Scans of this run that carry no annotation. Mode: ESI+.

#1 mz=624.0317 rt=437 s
622.029=1000|558.016=50|540.007=135|477.988=49

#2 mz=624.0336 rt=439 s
622.029=1000|558.014=46|540.005=128|477.988=57

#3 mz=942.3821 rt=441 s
889.036=400|841.797=212|824.007=203|823.511=323|773.964=234|716.941=221|716.438=227|655.358=210|564.283=186|548.159=206|
477.242=229|470.275=223|457.252=188|428.246=186|416.229=190|327.196=199|311.165=234|284.091=182|281.186=219|259.106=307|
244.124=180|243.140=253|234.117=197|227.100=221|216.098=201|213.086=338|197.135=182|185.167=219|185.095=219|171.073=206|
168.066=203|157.099=312|141.102=212|136.074=214|129.102=673|120.078=1000

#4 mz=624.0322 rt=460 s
622.029=1000|558.016=49|540.004=113|477.990=56

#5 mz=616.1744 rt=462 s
616.178=1000|614.171=108|598.165=47|575.320=42|559.167=47|558.159=256|557.162=392|556.166=47|555.164=74|540.008=78|
516.260=37|498.178=62|482.250=49|477.992=40|476.889=37|466.537=37|421.784=39|420.877=40|350.943=46|339.942=39|
334.930=45|316.867=40|309.975=40|302.986=42|298.087=39|275.222=46|269.941=38|266.899=46|259.986=37|214.122=44|
205.103=45|186.120=45|152.059=51|146.079=49|137.058=44|101.947=39

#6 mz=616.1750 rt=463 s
616.172=1000|614.189=156|592.769=51|572.559=50|558.165=233|557.162=552|540.026=52|526.872=56|516.861=51|499.153=67|
473.293=52|468.930=58|459.970=57|456.022=60|420.841=52|402.968=58|393.978=49|384.008=48|370.835=50|366.289=61|
349.386=51|348.939=52|333.896=60|314.145=48|311.947=49|307.963=56|303.003=53|287.024=55|282.911=49|262.824=48|
241.172=48|182.104=50|151.057=53|133.089=54|129.104=54|91.053=52

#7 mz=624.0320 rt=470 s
622.029=1000|558.016=50|540.006=126|477.988=43

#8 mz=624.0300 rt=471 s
622.029=1000|558.013=50|540.005=127|477.987=48

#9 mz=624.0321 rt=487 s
622.029=1000|558.015=42|540.005=149|477.990=44

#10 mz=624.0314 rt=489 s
622.030=1000|540.003=144|477.988=62

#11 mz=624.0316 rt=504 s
622.029=1000|558.017=42|540.005=133|477.990=64

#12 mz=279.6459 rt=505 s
263.131=126|240.098=222|234.981=120|228.973=118|222.031=137|220.867=124|216.980=155|210.964=268|207.996=115|200.966=115|
198.967=174|195.099=115|192.952=170|192.909=163|185.924=128|184.074=1000|181.957=122|180.958=257|172.951=229|169.929=120|
168.043=155|166.058=122|164.981=120|162.946=360|156.892=205|154.940=364|139.032=222|136.931=359|135.922=255|130.021=124|
124.999=124|118.922=300|112.991=581|104.105=577|98.984=128|95.086=181

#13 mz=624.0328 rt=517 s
622.028=1000|558.015=53|540.006=126|477.991=46

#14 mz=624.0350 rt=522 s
622.029=1000|558.015=41|540.004=107|477.989=56

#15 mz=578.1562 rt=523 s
569.131=238|535.275=316|479.329=450|478.347=309|478.265=346|468.212=245|455.287=268|437.203=230|419.181=260|390.053=249|
385.859=286|377.967=271|336.830=230|316.116=282|315.826=279|314.162=242|314.078=234|313.203=257|312.176=268|277.170=257|
273.267=253|268.264=230|268.149=271|267.999=297|259.142=253|258.042=368|253.041=257|249.951=257|240.102=260|221.048=275|
218.972=249|184.072=1000|180.962=401|162.947=401|125.000=264|104.107=669

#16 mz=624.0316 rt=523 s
622.029=1000|558.014=43|540.006=132|477.989=62|475.994=49

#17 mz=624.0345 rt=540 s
622.029=1000|558.017=48|540.004=107|477.990=47

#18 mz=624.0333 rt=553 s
622.029=1000|558.017=41|540.004=135|477.989=64

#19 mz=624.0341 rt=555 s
622.029=1000|558.013=43|540.004=113|477.990=62

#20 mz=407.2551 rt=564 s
376.120=79|371.978=73|348.873=75|341.240=101|337.181=85|323.224=246|317.026=83|313.940=79|302.847=73|295.252=73|
288.151=79|240.101=78|236.203=78|230.971=94|208.947=83|201.079=76|198.965=85|194.863=75|186.914=82|179.904=82|
171.033=91|170.033=145|169.026=1000|165.048=79|161.126=72|160.044=70|158.971=78|151.010=81|136.063=85|127.144=82|
121.102=73|113.995=73|112.999=903|97.867=79|94.988=97|64.091=82

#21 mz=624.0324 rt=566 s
622.028=1000|540.006=120|477.989=48

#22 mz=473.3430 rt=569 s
473.343=1000|471.250=50|442.712=52|414.285=52|385.425=53|385.136=50|377.987=56|370.770=56|369.851=55|367.123=64|
361.115=63|341.974=52|340.335=51|331.192=111|330.092=59|324.185=76|318.065=55|291.968=66|278.822=53|278.078=53|
274.090=60|268.876=50|233.930=52|230.863=50|229.160=50|208.122=61|196.944=53|191.040=52|185.103=51|178.173=66|
168.962=60|167.015=49|137.985=52|134.983=49|115.971=49|113.000=71

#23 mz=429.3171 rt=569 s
429.316=1000|427.432=89|427.317=137|426.354=76|390.163=91|367.070=81|363.244=81|352.148=81|329.095=137|326.961=97|
326.878=81|315.282=84|315.158=102|314.277=84|313.267=81|311.182=86|303.325=102|295.200=94|286.080=94|274.898=83|
274.852=80|258.877=105|258.285=76|239.226=81|238.853=88|222.963=83|221.924=76|215.012=96|210.027=108|196.958=84|
186.946=76|159.003=99|155.884=76|133.928=88|133.059=102|112.996=78

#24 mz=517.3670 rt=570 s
517.369=1000|464.257=117|446.968=94|433.763=90|432.210=99|429.801=129|402.074=85|395.295=85|394.073=85|386.974=89|
386.884=112|368.077=94|361.085=122|349.967=87|339.385=85|339.047=103|332.937=121|331.858=94|331.381=110|330.998=113|
328.052=85|302.051=131|299.012=106|288.861=113|284.937=87|258.999=115|240.955=106|209.935=85|205.090=98|199.809=96|
195.080=96|184.926=92|184.072=152|144.020=121|133.066=87|113.003=90

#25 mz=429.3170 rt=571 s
429.317=1000|363.844=46|362.334=60|360.216=47|355.120=50|329.196=46|326.048=102|321.946=48|316.378=59|315.936=61|
315.278=95|314.215=49|313.214=54|306.185=49|299.191=59|286.154=47|262.924=57|262.131=48|261.118=67|254.941=47|
237.864=55|233.890=45|230.968=47|222.004=52|198.963=56|197.981=60|195.002=52|192.970=51|187.026=63|174.066=53|
169.017=59|161.129=57|156.970=51|136.935=61|136.063=51|95.992=57

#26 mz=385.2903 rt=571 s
385.290=1000|360.265=96|345.809=82|343.212=79|340.423=92|329.814=79|324.354=85|320.209=78|312.106=86|311.017=83|
303.156=80|303.111=75|300.894=76|297.832=72|297.135=86|292.039=87|290.036=90|289.839=83|282.982=71|279.847=97|
274.215=96|240.835=78|228.986=112|223.835=98|210.939=79|196.921=76|166.932=76|163.009=71|160.997=82|148.963=85|
143.982=90|136.930=86|133.063=72|105.071=90

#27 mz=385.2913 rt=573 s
385.290=1000|383.193=63|381.920=70|344.866=70|339.865=96|337.963=63|321.047=81|320.017=64|319.088=68|317.161=73|
314.212=63|310.662=79|303.000=91|294.845=68|283.032=68|280.007=66|278.171=69|274.927=98|270.969=66|257.885=73|
250.918=84|249.935=68|238.983=85|237.895=63|219.019=71|210.945=64|198.001=66|185.949=63|161.958=63|160.947=69|
123.010=81|105.000=65

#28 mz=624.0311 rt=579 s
622.029=1000|540.006=143|477.989=48

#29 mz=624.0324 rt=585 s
622.029=1000|540.007=140|477.989=57

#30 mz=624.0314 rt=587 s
622.030=1000|558.016=57|540.006=151|477.990=57|455.989=41|393.971=44

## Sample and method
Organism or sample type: Homo sapiens
MS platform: maXis
Method: aqueous extract, maXis
Material: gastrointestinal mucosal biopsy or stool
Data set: Human dataset
Tags: Human, Gastrointestinal tract
Accession: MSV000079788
